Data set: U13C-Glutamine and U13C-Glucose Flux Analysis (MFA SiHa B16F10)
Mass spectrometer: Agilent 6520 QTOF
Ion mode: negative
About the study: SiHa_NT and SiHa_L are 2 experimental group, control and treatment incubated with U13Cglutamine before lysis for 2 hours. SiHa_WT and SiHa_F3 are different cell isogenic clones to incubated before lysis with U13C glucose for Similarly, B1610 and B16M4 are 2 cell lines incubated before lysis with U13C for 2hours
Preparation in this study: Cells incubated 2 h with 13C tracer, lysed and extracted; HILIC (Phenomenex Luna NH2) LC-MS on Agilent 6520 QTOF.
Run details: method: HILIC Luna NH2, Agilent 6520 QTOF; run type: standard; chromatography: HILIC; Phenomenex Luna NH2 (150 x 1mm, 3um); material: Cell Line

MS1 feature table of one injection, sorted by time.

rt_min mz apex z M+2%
31.86 192.069 1.1e3 - -
31.86 327.027 7.7e2 - -
31.86 311.904 7.2e2 - -
31.88 325.030 1.3e3 - -
31.88 440.873 7.6e2 - -
31.88 115.076 7.2e2 - -
31.91 257.924 7.5e2 - -
31.93 997.014 1.6e3 - -
31.94 264.007 9.2e2 - -
31.96 192.068 1.0e3 - -
31.96 150.934 9.9e2 - -
31.96 171.136 8.8e2 - -
31.96 261.058 8.5e2 - -
31.98 339.032 7.5e2 - -
31.99 318.884 7.2e2 - -
32.03 291.099 1.0e3 - -
32.03 294.889 9.7e2 - -
32.03 272.100 7.5e2 - -
32.04 152.930 9.1e2 - -
32.06 249.029 1.5e3 - -
32.06 393.290 8.2e2 - -
32.08 327.036 7.8e2 - -
32.08 518.848 7.6e2 - -
32.09 354.854 8.4e2 - -
32.14 212.077 1.1e3 - -
32.14 202.054 8.6e2 - -
32.16 442.132 8.0e2 - -
32.16 138.941 7.9e2 - -
32.19 334.143 1.1e3 - -
32.21 338.897 1.7e3 1 -
32.21 412.824 1.6e3 1 -
32.21 335.037 9.7e2 - -
32.21 407.156 8.3e2 - -
32.23 192.070 1.4e3 - -
32.23 141.016 9.9e2 - -
32.23 442.137 7.6e2 - -
32.24 249.031 1.6e3 - -
32.24 241.216 8.0e2 - -
32.26 318.148 1.2e3 - -
32.26 457.829 7.8e2 - -
32.26 458.828 7.3e2 - -
32.28 440.873 8.9e2 - -
32.28 518.846 7.5e2 - -
32.29 272.102 9.8e2 - -
32.33 293.890 1.1e3 - -
32.34 194.932 1.6e3 - -
32.34 134.973 8.5e2 - -
32.34 199.170 8.3e2 - -
32.34 115.076 7.8e2 - -
32.34 259.918 7.7e2 - -
32.36 325.028 1.5e3 - -
32.36 1041.047 9.9e2 1 -
32.36 121.029 8.1e2 - -
32.38 171.139 1.6e3 - -
32.38 267.149 9.6e2 - -
32.38 274.052 7.5e2 - -
32.39 202.053 9.5e2 - -
32.39 287.910 8.3e2 - -
32.41 465.159 1.5e3 - -
32.41 434.972 9.0e2 - -
32.41 214.915 8.9e2 - -
32.41 1030.013 7.8e2 - -
32.41 318.889 7.3e2 - -
32.43 466.124 7.2e2 - -
32.44 287.913 7.9e2 - -
32.46 600.236 7.4e2 - -
32.48 263.104 8.6e2 - -
32.51 325.030 1.3e3 - -
32.51 293.891 8.9e2 - -
32.51 267.145 7.9e2 - -
32.53 176.982 8.2e2 - -
32.54 312.985 8.7e2 - -
32.58 409.241 1.1e3 - -
32.58 137.936 8.1e2 - -
32.59 193.056 1.5e3 - -
32.63 319.147 7.9e2 - -
32.63 195.032 7.3e2 - -
32.64 325.026 1.3e3 - -
32.64 286.103 9.6e2 - -
32.66 209.933 9.1e2 - -
32.68 465.152 1.6e3 - -
32.68 192.071 1.2e3 - -
32.68 361.188 8.2e2 - -
32.69 409.235 1.2e3 - -
32.69 152.931 8.0e2 - -
32.73 318.890 8.3e2 - -
32.76 329.092 1.1e3 - -
32.76 291.099 9.8e2 - -
32.79 274.880 9.6e2 - -
32.84 287.911 9.5e2 - -
32.84 290.060 7.3e2 - -
32.88 398.864 1.4e3 - -
32.88 434.967 1.1e3 - -
32.88 329.095 7.9e2 - -
32.88 241.216 7.8e2 - -
32.89 457.833 8.0e2 - -
32.91 267.146 8.7e2 - -
32.91 364.885 8.7e2 - -
32.91 440.876 7.5e2 - -
32.91 205.159 7.2e2 - -
32.93 318.146 7.8e2 - -
32.93 195.034 7.2e2 - -
32.94 194.934 1.7e3 - -
32.94 176.926 7.6e2 - -
32.94 137.936 7.3e2 - -
32.96 389.308 1.4e3 - -
32.96 434.971 8.2e2 - -
32.96 393.287 7.9e2 - -
32.98 435.079 1.2e3 - -
33.03 214.914 7.6e2 - -
33.04 327.028 8.4e2 - -
33.04 353.139 7.7e2 - -
33.06 465.149 1.4e3 - -
33.08 600.234 9.0e2 - -
33.08 286.103 8.7e2 - -
33.09 332.268 1.3e3 - -
33.09 257.925 8.1e2 - -
33.09 294.890 7.9e2 - -
33.09 304.054 7.5e2 - -
33.13 264.008 8.5e2 - -
33.14 234.922 1.6e3 - -
33.14 196.905 7.2e2 - -
33.16 409.237 1.1e3 - -
33.16 272.101 8.9e2 - -
33.16 276.097 7.3e2 - -
33.18 407.157 9.0e2 - -
33.19 291.100 1.1e3 - -
33.21 285.047 1.5e3 - -
33.21 168.963 7.3e2 - -
33.23 173.076 7.3e2 - -
33.24 134.973 9.6e2 - -
33.24 209.936 8.1e2 - -
33.26 325.023 1.4e3 - -
33.28 356.994 1.6e3 - -
33.28 312.902 8.6e2 - -
33.29 326.028 1.1e3 - -
33.31 465.155 1.5e3 - -
33.31 121.030 1.0e3 - -
33.31 264.006 7.6e2 - -
33.36 209.067 1.2e3 - -
33.39 176.929 7.7e2 - -
33.41 388.812 7.7e2 - -
33.44 329.094 1.0e3 - -
33.44 334.143 9.2e2 - -
33.46 327.029 8.4e2 - -
33.46 361.188 7.5e2 - -
33.48 241.217 7.9e2 - -
33.48 312.984 7.2e2 - -
33.49 439.116 9.9e2 - -
33.51 202.053 8.4e2 - -
33.53 249.034 1.7e3 - -
33.53 261.057 9.4e2 - -
33.53 345.092 8.1e2 - -
33.54 253.017 1.6e3 - -
33.54 212.075 8.0e2 - -
33.56 267.145 8.5e2 - -
33.56 335.040 7.8e2 - -
33.58 214.912 8.3e2 - -
33.61 457.832 7.2e2 - -
33.63 465.164 1.6e3 - -
33.63 318.887 7.8e2 - -
33.64 442.134 9.9e2 - -
33.71 465.156 1.6e3 - -
33.71 439.111 1.2e3 1 -
33.71 361.189 8.0e2 - -
33.74 291.096 8.8e2 - -
33.74 388.818 7.2e2 - -
33.78 274.052 7.9e2 - -
33.78 370.872 7.5e2 - -
33.79 291.102 8.7e2 - -
33.84 318.152 8.7e2 - -
33.88 466.121 7.2e2 - -
33.91 352.857 1.2e3 - -
33.91 418.076 9.5e2 - -
33.91 327.028 8.5e2 - -
33.91 175.163 7.2e2 - -
33.93 253.019 1.7e3 - -
33.93 407.157 7.4e2 - -
33.94 325.029 1.6e3 - -
33.94 465.166 1.5e3 - -
33.94 209.067 1.0e3 - -
33.94 293.891 7.7e2 - -
33.96 261.126 8.0e2 - -
33.96 287.911 7.8e2 - -
33.96 535.810 7.7e2 - -
33.98 272.100 9.2e2 - -
34.01 442.136 8.7e2 - -
34.01 345.096 8.2e2 - -
34.01 263.101 7.2e2 - -
34.03 202.054 8.5e2 - -
34.03 209.935 8.2e2 - -
34.03 257.925 7.6e2 - -
34.06 456.832 1.4e3 - -
34.08 286.101 7.7e2 - -
34.08 290.062 7.7e2 - -
34.09 418.077 1.0e3 - -
34.13 234.920 1.1e3 - -
34.14 291.098 9.0e2 - -
34.14 334.141 8.1e2 - -
34.16 274.051 9.1e2 - -
